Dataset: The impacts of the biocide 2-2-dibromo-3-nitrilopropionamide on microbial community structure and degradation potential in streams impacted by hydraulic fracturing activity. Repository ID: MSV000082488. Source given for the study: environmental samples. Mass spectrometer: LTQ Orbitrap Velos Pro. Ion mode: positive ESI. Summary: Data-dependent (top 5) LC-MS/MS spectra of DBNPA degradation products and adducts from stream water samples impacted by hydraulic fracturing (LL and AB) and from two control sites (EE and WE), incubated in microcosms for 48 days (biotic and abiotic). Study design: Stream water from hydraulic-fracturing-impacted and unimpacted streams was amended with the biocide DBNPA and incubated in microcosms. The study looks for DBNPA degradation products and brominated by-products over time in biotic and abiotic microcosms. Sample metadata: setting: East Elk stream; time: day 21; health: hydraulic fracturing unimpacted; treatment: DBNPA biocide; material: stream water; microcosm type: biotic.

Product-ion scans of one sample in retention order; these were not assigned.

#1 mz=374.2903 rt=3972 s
• 356.0742 : 999
• 347.0663 : 602
• 356.2260 : 533
• 311.2216 : 205
• 359.1073 : 168
• 329.2325 : 154
• 329.0552 : 131
• 357.0762 : 105
• 294.9837 : 92
• 281.0928 : 88

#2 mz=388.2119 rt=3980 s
• 369.2384 : 999
• 370.2419 : 767
• 163.0754 : 288
• 355.2228 : 254
• 343.1541 : 182
• 356.2262 : 181
• 337.2123 : 164
• 338.2157 : 163
• 332.1341 : 73
• 227.1753 : 28

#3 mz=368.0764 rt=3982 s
• 351.0694 : 999
• 350.0661 : 851
• 337.2122 : 422
• 324.3262 : 160
• 269.9948 : 50
• 210.1490 : 34
• 228.1596 : 21
• 242.1749 : 20

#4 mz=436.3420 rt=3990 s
• 336.2283 : 999
• 337.2317 : 662
• 226.1915 : 506
• 417.3225 : 295
• 418.3260 : 286
• 209.1650 : 241
• 227.1949 : 182
• 210.1490 : 165
• 391.3425 : 155
• 210.1683 : 83

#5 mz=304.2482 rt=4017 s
• 232.0393 : 999
• 276.0291 : 792
• 220.0393 : 639
• 204.0445 : 431
• 248.0344 : 297
• 276.0487 : 290
• 233.0426 : 257
• 277.0327 : 159
• 221.0428 : 108
• 175.0026 : 99

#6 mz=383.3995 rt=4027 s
• 243.0638 : 999
• 365.3200 : 242
• 356.0556 : 172
• 213.0544 : 64
• 242.1748 : 63
• 337.1894 : 50
• 366.0609 : 49
• 197.0601 : 39
• 351.0697 : 36
• 355.0690 : 28

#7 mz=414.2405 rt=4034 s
• 369.1828 : 999
• 396.4200 : 278
• 369.0801 : 161
• 396.0694 : 121
• 396.1274 : 120
• 249.1123 : 113
• 313.1199 : 84
• 229.0493 : 36
• 306.0763 : 27
• 368.0765 : 27

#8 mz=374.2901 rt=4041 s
• 356.0739 : 999
• 356.2263 : 896
• 329.2325 : 843
• 347.0664 : 690
• 311.2215 : 519
• 359.1076 : 248
• 338.2160 : 169
• 357.0779 : 149
• 281.0916 : 144
• 329.0558 : 141

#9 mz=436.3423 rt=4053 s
• 336.2282 : 999
• 337.2317 : 636
• 226.1915 : 479
• 418.3259 : 273
• 209.1649 : 257
• 417.3224 : 253
• 210.1490 : 204
• 227.1951 : 164
• 210.1683 : 89
• 391.3417 : 78

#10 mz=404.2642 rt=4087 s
• 322.2741 : 999
• 372.2465 : 118
• 323.1848 : 97
• 341.2523 : 90
• 263.2369 : 89
• 280.2635 : 87
• 284.0089 : 84
• 386.0867 : 78
• 311.0376 : 77
• 292.9861 : 76

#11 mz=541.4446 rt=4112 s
• 455.3497 : 999
• 201.1023 : 672
• 523.1134 : 604
• 454.3468 : 342
• 278.7016 : 56
• 459.1671 : 53
• 330.8533 : 52
• 426.9977 : 52
• 406.9874 : 51
• 496.1202 : 50

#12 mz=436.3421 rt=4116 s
• 336.2281 : 999
• 337.2317 : 858
• 226.1915 : 505
• 418.3259 : 367
• 227.1949 : 250
• 417.3223 : 250
• 209.1649 : 232
• 210.1490 : 177
• 210.1681 : 104
• 391.3418 : 84

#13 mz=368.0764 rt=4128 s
• 351.0694 : 999
• 337.2121 : 422
• 350.0659 : 103
• 210.1490 : 34
• 324.3259 : 30

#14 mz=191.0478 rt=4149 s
• 175.0488 : 999
• 145.9899 : 862
• 145.0271 : 302
• 116.9956 : 204
• 163.0379 : 174
• 144.9827 : 101
• 119.0114 : 63
• 70.9182 : 55
• 183.9236 : 51
• 61.8852 : 48

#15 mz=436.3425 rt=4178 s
• 337.2315 : 999
• 336.2280 : 457
• 418.3258 : 409
• 226.1914 : 356
• 227.1950 : 271
• 209.1650 : 178
• 210.1682 : 127
• 210.1490 : 106
• 391.3417 : 78
• 211.1520 : 75

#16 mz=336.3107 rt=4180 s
• 291.2530 : 999
• 209.1649 : 921
• 228.1593 : 214
• 210.1494 : 88
• 165.8991 : 38
• 125.0873 : 37
• 166.1627 : 32
• 152.2001 : 31
• 165.9802 : 31
• 300.3506 : 30

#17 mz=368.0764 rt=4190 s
• 351.0694 : 999
• 337.2122 : 291
• 350.0659 : 158
• 210.1490 : 29

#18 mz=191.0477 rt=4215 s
• 175.0488 : 999
• 145.9899 : 778
• 145.0271 : 257
• 163.0376 : 167
• 144.9822 : 161
• 129.9586 : 158
• 116.9959 : 148
• 119.0113 : 102
• 116.9870 : 76
• 147.0426 : 57

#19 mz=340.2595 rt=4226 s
• 276.7278 : 999
• 331.2541 : 604
• 277.2294 : 332
• 322.0346 : 250
• 210.1489 : 249
• 331.7558 : 222
• 227.1752 : 136
• 228.1595 : 66
• 209.1648 : 38
• 267.7236 : 27

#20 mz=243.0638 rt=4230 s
• 225.0645 : 999
• 187.0377 : 946
• 197.0584 : 834
• 169.0271 : 474
• 197.0332 : 371
• 225.9775 : 150
• 224.9937 : 117
• 215.0693 : 95
• 197.9611 : 35
• 196.9533 : 28

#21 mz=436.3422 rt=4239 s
• 336.2281 : 999
• 337.2316 : 901
• 226.1914 : 553
• 418.3259 : 383
• 417.3225 : 309
• 209.1649 : 276
• 227.1949 : 275
• 210.1490 : 222
• 210.1682 : 105
• 211.1523 : 100

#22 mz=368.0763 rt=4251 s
• 351.0694 : 999
• 337.2122 : 182
• 350.0660 : 103

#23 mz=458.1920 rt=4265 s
• 413.1344 : 999
• 350.0661 : 240
• 440.1240 : 125
• 431.1006 : 82
• 440.1938 : 68
• 369.3500 : 65
• 223.2632 : 64
• 369.0782 : 64
• 372.0394 : 63
• 413.0876 : 63

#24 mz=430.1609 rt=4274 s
• 385.1032 : 999
• 413.0760 : 227
• 320.9189 : 163
• 311.2941 : 145
• 368.0755 : 119
• 318.9227 : 101
• 398.7305 : 59
• 227.0944 : 51
• 117.8534 : 51
• 132.1750 : 50

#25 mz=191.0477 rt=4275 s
• 145.9899 : 999
• 175.0489 : 754
• 129.9586 : 218
• 144.9821 : 194
• 145.0269 : 142
• 163.0377 : 133
• 116.9957 : 74
• 116.9871 : 66
• 119.0116 : 65
• 164.0013 : 54

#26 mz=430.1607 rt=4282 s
• 386.0873 : 999
• 413.0767 : 261
• 320.9192 : 143
• 318.9225 : 62

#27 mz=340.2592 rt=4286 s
• 276.7278 : 999
• 331.2541 : 595
• 210.1489 : 286
• 277.2293 : 258
• 322.0346 : 228
• 331.7557 : 210
• 227.1756 : 174
• 209.1649 : 38
• 228.1594 : 33
• 267.7224 : 28

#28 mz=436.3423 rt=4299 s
• 337.2317 : 999
• 336.2282 : 707
• 226.1915 : 455
• 418.3260 : 382
• 227.1950 : 287
• 209.1649 : 208
• 210.1490 : 187
• 210.1683 : 180
• 417.3220 : 123
• 211.1527 : 80

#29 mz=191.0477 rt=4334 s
• 145.9899 : 999
• 175.0488 : 747
• 129.9586 : 262
• 144.9821 : 254
• 145.0270 : 152
• 116.9872 : 104
• 119.0116 : 79
• 163.0379 : 70
• 116.9959 : 54
• 163.0498 : 42

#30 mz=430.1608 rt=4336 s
• 385.1030 : 999
• 320.9194 : 301
• 413.0767 : 264
• 318.9218 : 224
• 342.0172 : 129
• 368.0772 : 103
• 208.9532 : 97
• 203.1121 : 61
• 412.0433 : 59
• 146.8270 : 51

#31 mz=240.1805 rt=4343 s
• 222.9929 : 999
• 223.9772 : 539
• 195.1227 : 432
• 152.0326 : 100
• 151.0295 : 84
• 172.0613 : 64
• 159.8890 : 59
• 173.8590 : 58
• 140.1541 : 58
• 182.0390 : 55

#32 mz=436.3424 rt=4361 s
• 337.2316 : 999
• 336.2281 : 466
• 418.3259 : 398
• 226.1914 : 282
• 227.1949 : 256
• 209.1649 : 163
• 210.1490 : 142
• 210.1680 : 112
• 391.2829 : 102
• 211.1520 : 70

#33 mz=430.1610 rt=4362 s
• 386.0872 : 999
• 413.0768 : 350
• 320.9193 : 326
• 318.9222 : 164
• 208.9529 : 51
• 210.9497 : 34
• 395.0647 : 23

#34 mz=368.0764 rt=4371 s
• 351.0695 : 999
• 350.0661 : 190
• 337.2123 : 123
• 351.9590 : 24

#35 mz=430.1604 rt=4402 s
• 385.1032 : 999
• 320.9189 : 627
• 413.0764 : 283
• 318.9219 : 261
• 368.0764 : 142
• 208.9529 : 88
• 210.9499 : 70
• 319.9254 : 69
• 120.0240 : 64
• 235.9157 : 57

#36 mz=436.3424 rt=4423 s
• 337.2317 : 999
• 418.3260 : 564
• 336.2285 : 521
• 391.2845 : 433
• 226.1915 : 356
• 227.1949 : 305
• 210.1679 : 130
• 209.1647 : 123
• 211.1525 : 114
• 210.1490 : 110

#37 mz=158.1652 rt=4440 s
• 140.1071 : 999
• 114.0914 : 353
• 113.0599 : 109
• 106.9918 : 35
• 96.9610 : 21
• 117.9717 : 20

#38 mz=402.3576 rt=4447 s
• 370.2419 : 999
• 384.7660 : 406
• 338.2151 : 188
• 357.0723 : 149
• 109.0669 : 48
• 120.0244 : 45
• 216.0931 : 39
• 285.7062 : 39
• 210.7755 : 37
• 287.2191 : 36

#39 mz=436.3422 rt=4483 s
• 337.2317 : 999
• 336.2283 : 462
• 418.3258 : 341
• 391.2841 : 340
• 227.1945 : 288
• 209.1647 : 202
• 226.1916 : 193
• 210.1687 : 127
• 210.1494 : 125
• 211.1523 : 101

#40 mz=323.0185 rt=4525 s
• 304.0241 : 999
• 305.0275 : 359
• 295.0237 : 211
• 323.0186 : 182
• 251.0339 : 166
• 236.0819 : 51
• 306.0760 : 33
• 236.1058 : 31
• 296.0268 : 22

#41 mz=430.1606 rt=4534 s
• 385.1032 : 999
• 320.9197 : 495
• 318.9229 : 276
• 208.9536 : 149
• 413.0777 : 138
• 368.0763 : 135
• 360.0295 : 72
• 145.8365 : 63
• 120.0239 : 60
• 210.9530 : 56

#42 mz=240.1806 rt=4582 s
• 222.9930 : 999
• 223.9768 : 457
• 195.1228 : 251
• 136.0054 : 64
• 120.0231 : 34
• 234.9896 : 32
• 133.0787 : 31
• 218.0517 : 31
• 192.9321 : 29
• 238.0345 : 29

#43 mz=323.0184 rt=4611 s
• 304.0241 : 999
• 305.0275 : 638
• 295.0239 : 231
• 323.0184 : 208
• 251.0339 : 176
• 236.0818 : 66
• 306.0760 : 48
• 296.0272 : 40
• 223.0388 : 28
• 252.0366 : 22

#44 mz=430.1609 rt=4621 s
• 386.0873 : 999
• 320.9193 : 530
• 318.9221 : 236
• 413.0768 : 124
• 208.9533 : 72
• 343.0137 : 40
• 210.9496 : 29
• 163.7930 : 21
• 241.7337 : 21
• 228.9658 : 20

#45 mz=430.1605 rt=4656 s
• 385.1032 : 999
• 320.9194 : 674
• 318.9224 : 292
• 208.9534 : 217
• 413.0757 : 165
• 342.0189 : 133
• 210.9502 : 106
• 319.9263 : 81
• 368.0771 : 55
• 292.2265 : 51

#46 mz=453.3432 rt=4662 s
• 436.3365 : 999
• 435.3330 : 242
• 209.1649 : 133
• 336.2283 : 69
• 337.2318 : 62
• 210.1683 : 51
• 226.1913 : 38
• 210.1490 : 31

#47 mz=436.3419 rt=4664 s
• 391.2845 : 999
• 337.2315 : 459
• 336.2278 : 326
• 226.1915 : 226
• 418.3257 : 186
• 209.1655 : 114
• 227.1953 : 111
• 324.9126 : 96
• 392.9000 : 95
• 337.9717 : 93

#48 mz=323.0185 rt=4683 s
• 304.0241 : 999
• 305.0275 : 522
• 295.0237 : 260
• 323.0185 : 225
• 251.0338 : 171
• 306.0757 : 55
• 296.0269 : 50
• 236.0820 : 49
• 236.1066 : 29
• 223.0398 : 28

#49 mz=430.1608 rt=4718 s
• 320.9193 : 999
• 318.9224 : 540
• 385.1029 : 429
• 208.9531 : 218
• 120.0236 : 180
• 342.0188 : 148
• 413.0769 : 130
• 210.9503 : 98
• 319.9265 : 93
• 341.0214 : 62

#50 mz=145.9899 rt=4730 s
• 117.9950 : 999
• 129.1022 : 363
• 118.0189 : 273
• 129.0233 : 184
• 120.0237 : 140
• 117.9583 : 77
• 89.9639 : 60
• 79.8693 : 59
• 99.9842 : 57
• 132.8924 : 52

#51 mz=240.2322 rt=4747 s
• 222.9930 : 999
• 223.9770 : 526
• 195.1227 : 280
• 120.0238 : 138
• 136.0060 : 59
• 144.0347 : 50
• 221.9614 : 42
• 198.2502 : 36
• 149.0008 : 35
• 229.2638 : 34

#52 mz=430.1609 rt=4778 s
• 320.9192 : 999
• 318.9221 : 541
• 385.1031 : 273
• 208.9533 : 245
• 210.9501 : 100
• 319.9258 : 86
• 342.0176 : 56
• 368.0766 : 34
• 413.0763 : 27
• 341.0175 : 22

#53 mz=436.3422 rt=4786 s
• 391.2843 : 999
• 337.2317 : 627
• 336.2279 : 408
• 226.1917 : 309
• 227.1949 : 284
• 418.3255 : 268
• 337.9727 : 248
• 392.9003 : 165
• 324.9133 : 163
• 209.1649 : 148
